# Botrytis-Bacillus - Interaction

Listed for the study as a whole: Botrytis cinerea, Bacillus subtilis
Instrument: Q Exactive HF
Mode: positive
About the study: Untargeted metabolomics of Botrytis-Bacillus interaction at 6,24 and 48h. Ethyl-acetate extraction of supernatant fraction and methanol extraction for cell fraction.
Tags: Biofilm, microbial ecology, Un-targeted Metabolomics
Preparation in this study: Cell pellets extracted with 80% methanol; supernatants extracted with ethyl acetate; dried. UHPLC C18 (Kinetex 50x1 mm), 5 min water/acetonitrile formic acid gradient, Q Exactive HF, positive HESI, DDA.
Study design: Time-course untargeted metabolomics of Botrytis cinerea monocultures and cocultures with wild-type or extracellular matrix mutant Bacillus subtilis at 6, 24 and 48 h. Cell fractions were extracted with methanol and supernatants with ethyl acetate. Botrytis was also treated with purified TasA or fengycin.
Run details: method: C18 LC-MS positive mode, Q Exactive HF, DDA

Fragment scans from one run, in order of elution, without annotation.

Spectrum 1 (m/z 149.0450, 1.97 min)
**+++ (> 33 %)** 73.047, 91.058, 93.037, 149.045
**++ (8–33 %)** 75.027, 79.949, 93.055, 104.973, 115.970, 121.029, 138.986

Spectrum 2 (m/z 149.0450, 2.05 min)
**+++ (> 33 %)** 73.047, 91.058, 93.037, 149.045
**++ (8–33 %)** 56.894, 63.090, 65.039, 75.027, 115.970, 121.028, 125.915, 138.985

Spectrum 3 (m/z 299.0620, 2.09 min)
**+++ (> 33 %)** 299.062
**++ (8–33 %)** 220.221, 220.250, 283.029, 285.026
**+ (≤ 8 %)** 82.074, 86.097, 89.023, 96.875, 131.921, 189.012, 266.999, 291.320, 297.310

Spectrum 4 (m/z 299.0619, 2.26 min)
**+++ (> 33 %)** 299.062
**++ (8–33 %)** 283.030, 285.028
**+ (≤ 8 %)** 86.097, 120.903, 130.085, 201.869, 281.053

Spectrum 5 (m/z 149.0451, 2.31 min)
**+++ (> 33 %)** 73.047, 91.058, 93.037, 149.045
**++ (8–33 %)** 65.039, 75.027, 116.967, 121.029, 138.986

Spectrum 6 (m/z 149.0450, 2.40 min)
**+++ (> 33 %)** 73.047, 91.058, 93.037, 121.028, 149.044
**++ (8–33 %)** 57.936, 65.039, 75.027, 113.124, 115.970

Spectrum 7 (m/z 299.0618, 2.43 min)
**+++ (> 33 %)** 299.062
**++ (8–33 %)** 220.235, 224.116, 283.029, 285.026
**+ (≤ 8 %)** 83.866, 91.058, 189.921, 220.202, 224.137, 228.114

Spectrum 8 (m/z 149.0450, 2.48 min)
**+++ (> 33 %)** 73.047, 75.027, 91.058, 93.037, 121.028, 149.045
**++ (8–33 %)** 115.970, 121.065

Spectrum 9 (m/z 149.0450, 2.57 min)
**+++ (> 33 %)** 73.047, 91.058, 121.029, 149.045
**++ (8–33 %)** 52.896, 75.027, 93.037, 115.970, 116.967, 117.035, 121.039

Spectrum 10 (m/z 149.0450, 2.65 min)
**+++ (> 33 %)** 73.047, 91.058, 93.037, 149.045
**++ (8–33 %)** 65.039, 75.027, 115.971, 121.028, 121.879

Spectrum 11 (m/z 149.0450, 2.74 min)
**+++ (> 33 %)** 73.047, 91.058, 93.037, 121.028, 149.045
**++ (8–33 %)** 75.027, 108.083, 115.971, 116.966, 138.986

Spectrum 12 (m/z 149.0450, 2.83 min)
**+++ (> 33 %)** 73.048, 91.058, 121.029, 149.045
**++ (8–33 %)** 65.039, 73.051, 75.026, 93.037, 109.895

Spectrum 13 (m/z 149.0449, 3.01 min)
**+++ (> 33 %)** 73.047, 91.058, 93.037, 121.029, 149.045
**++ (8–33 %)** 52.002, 60.993, 65.039, 68.971, 75.027, 89.887, 115.970, 116.966, 138.986

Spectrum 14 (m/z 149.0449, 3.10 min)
**+++ (> 33 %)** 73.047, 75.027, 91.058, 93.037, 121.029, 149.045
**++ (8–33 %)** 59.914, 62.905, 65.039, 114.075, 115.970, 138.987

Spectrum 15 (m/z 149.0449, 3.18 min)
**+++ (> 33 %)** 73.047, 91.058, 93.037, 149.045
**++ (8–33 %)** 65.039, 75.026, 115.970, 121.028, 131.926

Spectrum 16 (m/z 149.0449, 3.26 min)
**+++ (> 33 %)** 73.047, 75.027, 91.058, 93.037, 121.029, 149.045
**++ (8–33 %)** 51.020, 115.970, 133.014, 138.986

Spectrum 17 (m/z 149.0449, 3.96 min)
**+++ (> 33 %)** 73.047, 91.058, 93.037, 121.028, 149.045
**++ (8–33 %)** 53.038, 55.965, 75.027, 115.970, 121.038

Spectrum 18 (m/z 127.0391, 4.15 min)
**+++ (> 33 %)** 127.039
**++ (8–33 %)** 55.018, 71.050, 99.044
**+ (≤ 8 %)** 53.039, 81.034, 86.097, 103.850, 109.029, 118.940

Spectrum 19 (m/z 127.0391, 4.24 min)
**+++ (> 33 %)** 127.039
**++ (8–33 %)** 53.039, 55.018, 71.050, 81.034, 99.044, 109.029
**+ (≤ 8 %)** 55.008, 86.097

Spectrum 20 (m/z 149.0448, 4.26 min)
**+++ (> 33 %)** 73.048, 91.058, 93.037, 121.029, 149.045
**++ (8–33 %)** 65.039, 75.027, 77.933, 121.039

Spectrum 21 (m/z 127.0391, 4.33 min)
**+++ (> 33 %)** 127.039
**++ (8–33 %)** 55.018, 71.050, 99.045
**+ (≤ 8 %)** 53.039, 81.034, 86.097, 109.028

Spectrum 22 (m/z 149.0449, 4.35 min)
**+++ (> 33 %)** 73.047, 91.058, 93.037, 121.029, 149.045
**++ (8–33 %)** 65.039, 75.027, 79.026, 121.039

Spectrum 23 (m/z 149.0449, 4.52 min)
**+++ (> 33 %)** 73.048, 91.058, 93.037, 121.028, 149.045
**++ (8–33 %)** 65.039, 75.027, 115.970, 121.039

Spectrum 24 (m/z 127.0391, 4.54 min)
**+++ (> 33 %)** 127.039
**++ (8–33 %)** 55.018, 71.050, 99.044, 109.029
**+ (≤ 8 %)** 50.063, 53.024, 53.039, 80.901, 81.034, 86.097

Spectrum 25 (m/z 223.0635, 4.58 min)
**+++ (> 33 %)** 91.058, 149.024, 223.065
**++ (8–33 %)** 73.047, 83.953, 207.032

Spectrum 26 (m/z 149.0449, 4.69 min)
**+++ (> 33 %)** 73.047, 75.027, 91.058, 93.037, 121.029, 149.044
**++ (8–33 %)** 64.963, 65.039, 121.039

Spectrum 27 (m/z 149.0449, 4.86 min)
**+++ (> 33 %)** 73.047, 91.058, 93.037, 121.029, 149.045
**++ (8–33 %)** 63.998, 75.027

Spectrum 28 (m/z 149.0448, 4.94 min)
**+++ (> 33 %)** 73.047, 91.058, 93.037, 121.028, 149.045
**++ (8–33 %)** 75.027, 119.984

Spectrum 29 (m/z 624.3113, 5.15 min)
**+++ (> 33 %)** 228.084, 299.258, 419.217
**++ (8–33 %)** 120.966, 195.002, 206.018, 246.093, 290.040, 326.059, 401.204, 588.289, 624.308
**+ (≤ 8 %)** 57.071, 138.052, 164.008, 176.992, 210.072, 488.478

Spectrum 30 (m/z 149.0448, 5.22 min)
**+++ (> 33 %)** 73.047, 91.058, 93.037, 121.029, 149.045
**++ (8–33 %)** 65.039, 75.027, 121.039

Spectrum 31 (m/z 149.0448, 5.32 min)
**+++ (> 33 %)** 73.047, 91.058, 93.037, 121.029, 149.044
**++ (8–33 %)** 65.039, 75.027, 121.039

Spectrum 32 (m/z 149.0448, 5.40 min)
**+++ (> 33 %)** 73.047, 75.027, 91.058, 93.037, 121.029, 149.045
**++ (8–33 %)** 65.039, 105.034, 121.038

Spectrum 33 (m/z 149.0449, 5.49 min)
**+++ (> 33 %)** 73.047, 91.058, 93.037, 121.028, 149.045
**++ (8–33 %)** 75.027

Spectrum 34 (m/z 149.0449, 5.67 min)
**+++ (> 33 %)** 73.047, 91.058, 93.037, 121.028, 149.045
**++ (8–33 %)** 65.039, 71.943, 75.027, 104.099, 107.049, 121.038, 126.089

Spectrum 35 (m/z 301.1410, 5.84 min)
**+++ (> 33 %)** 301.141
**++ (8–33 %)** 84.081
**+ (≤ 8 %)** 64.015, 165.977, 245.078

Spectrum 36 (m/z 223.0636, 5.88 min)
**+++ (> 33 %)** 91.058, 93.963, 149.023, 223.063

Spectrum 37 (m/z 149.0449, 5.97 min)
**+++ (> 33 %)** 65.039, 73.047, 91.058, 93.037, 121.029, 149.045
**++ (8–33 %)** 73.040, 75.027, 95.031, 121.039, 132.148

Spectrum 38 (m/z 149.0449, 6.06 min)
**+++ (> 33 %)** 73.047, 91.058, 93.037, 121.028, 149.045
**++ (8–33 %)** 62.971, 72.052, 75.027, 121.038

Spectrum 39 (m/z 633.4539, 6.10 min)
**+++ (> 33 %)** 633.455
**++ (8–33 %)** 220.004, 220.029
**+ (≤ 8 %)** 74.988, 149.197, 193.877, 217.998, 545.355, 597.124

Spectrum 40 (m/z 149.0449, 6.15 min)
**+++ (> 33 %)** 73.047, 91.058, 93.037, 121.029, 149.045

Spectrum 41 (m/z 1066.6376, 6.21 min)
**+++ (> 33 %)** 1066.640
**++ (8–33 %)** 224.051, 286.113, 365.251, 369.138, 453.242, 684.466, 724.452, 1048.618
**+ (≤ 8 %)** 73.909, 93.969, 172.034, 174.080, 186.075, 224.073, 289.151

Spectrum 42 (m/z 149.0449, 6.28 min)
**+++ (> 33 %)** 65.987, 73.048, 91.057, 121.029

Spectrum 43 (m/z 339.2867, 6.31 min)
**+++ (> 33 %)** 339.287
**++ (8–33 %)** 220.522, 220.548
**+ (≤ 8 %)** 51.448, 219.463, 263.859

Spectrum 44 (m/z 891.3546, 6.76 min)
**+++ (> 33 %)** 891.356
**++ (8–33 %)** 303.316, 303.353, 415.143
**+ (≤ 8 %)** 106.870, 283.948, 664.667, 791.988

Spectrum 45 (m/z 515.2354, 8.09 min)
**+++ (> 33 %)** 198.974, 423.188
**++ (8–33 %)** 224.115, 515.233
**+ (≤ 8 %)** 51.053, 85.915, 255.226, 376.425

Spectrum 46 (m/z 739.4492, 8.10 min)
**+++ (> 33 %)** 198.974
**++ (8–33 %)** 217.868, 739.447
**+ (≤ 8 %)** 87.057, 176.994, 182.818, 198.954, 216.986, 217.894, 237.774, 287.197, 303.326, 423.188, 455.203, 475.240, 497.221

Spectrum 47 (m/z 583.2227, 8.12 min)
**+++ (> 33 %)** 198.974, 423.188, 515.236
**+ (≤ 8 %)** 72.085, 124.938, 149.021, 188.792, 216.986, 328.892

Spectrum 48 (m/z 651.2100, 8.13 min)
**+++ (> 33 %)** 198.974, 423.188, 515.235
**+ (≤ 8 %)** 51.903, 124.937, 131.170, 149.833, 164.930, 216.983, 247.794, 303.330, 386.088, 505.225, 573.150

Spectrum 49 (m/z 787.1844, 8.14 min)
**+++ (> 33 %)** 198.974, 423.188, 515.235
**++ (8–33 %)** 164.930
**+ (≤ 8 %)** 90.977, 216.985, 238.967, 303.315, 303.350, 356.931, 398.806, 515.323, 720.817

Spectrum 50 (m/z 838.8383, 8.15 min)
**+++ (> 33 %)** 90.977, 158.964, 226.951
**++ (8–33 %)** 362.927
**+ (≤ 8 %)** 294.938, 430.912

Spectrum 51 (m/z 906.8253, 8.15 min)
**+++ (> 33 %)** 90.977, 158.964, 226.951
**++ (8–33 %)** 362.926
**+ (≤ 8 %)** 224.143, 239.066, 275.036, 294.938, 430.913, 641.170, 669.086

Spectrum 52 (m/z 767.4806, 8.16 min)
**+++ (> 33 %)** 198.974, 767.479
**+ (≤ 8 %)** 176.992, 216.985, 423.186, 431.739, 497.222

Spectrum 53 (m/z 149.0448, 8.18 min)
**+++ (> 33 %)** 91.058, 149.045
**++ (8–33 %)** 73.048, 93.037, 121.029

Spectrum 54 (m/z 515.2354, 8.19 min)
**+++ (> 33 %)** 198.974, 423.188
**++ (8–33 %)** 515.235
**+ (≤ 8 %)** 124.938, 216.985, 423.122, 423.254

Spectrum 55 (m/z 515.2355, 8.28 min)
**+++ (> 33 %)** 198.974, 423.188
**++ (8–33 %)** 219.189, 515.233
**+ (≤ 8 %)** 124.937, 303.334, 375.816, 383.746

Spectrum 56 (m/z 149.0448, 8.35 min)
**+++ (> 33 %)** 73.047, 91.058, 93.037, 121.029, 149.045
**++ (8–33 %)** 75.027, 113.964, 121.039

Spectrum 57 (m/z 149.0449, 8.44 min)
**+++ (> 33 %)** 73.047, 91.058, 93.037, 121.029, 149.045
**++ (8–33 %)** 72.938, 75.027, 90.948, 107.906, 115.970, 121.039, 131.974

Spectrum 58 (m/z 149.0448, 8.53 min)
**+++ (> 33 %)** 73.047, 91.058, 93.037, 115.970, 121.029, 131.974, 149.045
**++ (8–33 %)** 72.938, 75.027, 91.948, 107.906, 112.967, 113.964, 121.039, 125.916, 138.986, 143.927

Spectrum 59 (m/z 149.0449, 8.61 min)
**+++ (> 33 %)** 73.047, 91.058, 93.037, 107.906, 115.970, 121.028, 149.045
**++ (8–33 %)** 72.938, 75.027, 79.950, 103.099, 113.964, 121.037, 125.917, 131.974, 133.014, 138.987, 143.927

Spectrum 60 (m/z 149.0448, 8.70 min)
**+++ (> 33 %)** 73.047, 91.058, 93.037, 107.906, 115.970, 121.028, 149.045
**++ (8–33 %)** 55.062, 65.039, 75.027, 103.074, 116.966, 125.917, 131.974, 138.986, 143.927

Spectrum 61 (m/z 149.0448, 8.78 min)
**+++ (> 33 %)** 73.047, 91.058, 93.037, 115.970, 121.029, 149.045
**++ (8–33 %)** 65.039, 72.937, 75.027, 89.908, 107.906, 114.992, 116.966, 121.065, 125.917, 138.986, 143.927, 143.978

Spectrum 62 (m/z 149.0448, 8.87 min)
**+++ (> 33 %)** 73.047, 91.058, 93.037, 115.970, 121.028, 149.044
**++ (8–33 %)** 75.027, 84.066, 116.967, 143.927

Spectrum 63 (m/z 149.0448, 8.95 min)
**+++ (> 33 %)** 73.047, 91.058, 93.037, 149.045
**++ (8–33 %)** 65.039, 75.027, 107.906, 113.127, 115.970, 116.966, 121.028, 138.985, 143.926

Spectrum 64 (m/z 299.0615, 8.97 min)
**+++ (> 33 %)** 299.061
**++ (8–33 %)** 283.029, 285.028
**+ (≤ 8 %)** 81.027, 91.058, 224.005, 224.026, 229.900, 275.076, 281.052

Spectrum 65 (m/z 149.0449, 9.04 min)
**+++ (> 33 %)** 73.047, 91.058, 121.028, 149.045
**++ (8–33 %)** 65.039, 73.015, 75.027, 79.950, 93.037, 107.906, 115.970, 116.966, 125.916, 143.927, 143.977

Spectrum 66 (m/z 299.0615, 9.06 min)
**+++ (> 33 %)** 299.062
**++ (8–33 %)** 283.030, 285.027
**+ (≤ 8 %)** 65.061, 91.058, 95.884, 101.106, 140.023, 202.097, 220.210, 220.242, 224.110, 243.085, 281.050

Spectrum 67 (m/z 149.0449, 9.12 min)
**+++ (> 33 %)** 73.047, 91.058, 93.037, 121.029, 149.044
**++ (8–33 %)** 75.027, 88.105, 105.889, 107.906, 115.970, 143.927

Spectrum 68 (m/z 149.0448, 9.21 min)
**+++ (> 33 %)** 73.047, 75.027, 91.058, 93.037, 149.045
**++ (8–33 %)** 107.906, 115.970, 116.966, 121.029, 121.039, 138.987

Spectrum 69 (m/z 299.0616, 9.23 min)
**+++ (> 33 %)** 299.062
**++ (8–33 %)** 220.236, 283.030
**+ (≤ 8 %)** 91.058, 125.997, 220.205, 268.996, 285.028

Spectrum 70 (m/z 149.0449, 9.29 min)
**+++ (> 33 %)** 73.047, 91.058, 93.037, 149.045
**++ (8–33 %)** 65.001, 75.027, 107.906, 115.970, 121.029, 121.039, 138.987

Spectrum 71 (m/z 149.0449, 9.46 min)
**+++ (> 33 %)** 73.047, 91.058, 93.037, 149.045
**++ (8–33 %)** 75.027, 107.906, 115.970, 116.966, 121.028, 125.917, 138.986

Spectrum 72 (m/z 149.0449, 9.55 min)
**+++ (> 33 %)** 73.048, 75.027, 91.058, 93.037, 149.045
**++ (8–33 %)** 73.957, 79.949, 107.906, 115.970, 116.967, 121.029

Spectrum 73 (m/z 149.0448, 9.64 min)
**+++ (> 33 %)** 91.058, 93.037, 149.045
**++ (8–33 %)** 65.039, 73.047, 75.027, 115.970, 121.029
**+ (≤ 8 %)** 83.077, 138.987, 143.928

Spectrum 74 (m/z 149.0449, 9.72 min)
**+++ (> 33 %)** 73.047, 91.058, 93.037, 149.045
**++ (8–33 %)** 75.027, 79.949, 94.016, 115.971, 116.967, 121.029, 138.986

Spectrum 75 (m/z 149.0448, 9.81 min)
**+++ (> 33 %)** 73.047, 75.027, 91.058, 93.037, 149.044
**++ (8–33 %)** 107.906, 115.970, 116.966, 120.979, 121.028

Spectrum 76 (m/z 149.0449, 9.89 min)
**+++ (> 33 %)** 73.047, 91.058, 93.037, 149.045
**++ (8–33 %)** 75.027, 107.907, 115.970, 116.966, 121.029, 121.064, 138.986
**+ (≤ 8 %)** 139.981

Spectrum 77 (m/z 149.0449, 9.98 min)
**+++ (> 33 %)** 73.048, 91.058, 93.037, 149.045
**++ (8–33 %)** 75.027, 79.949, 115.970, 116.966, 121.029
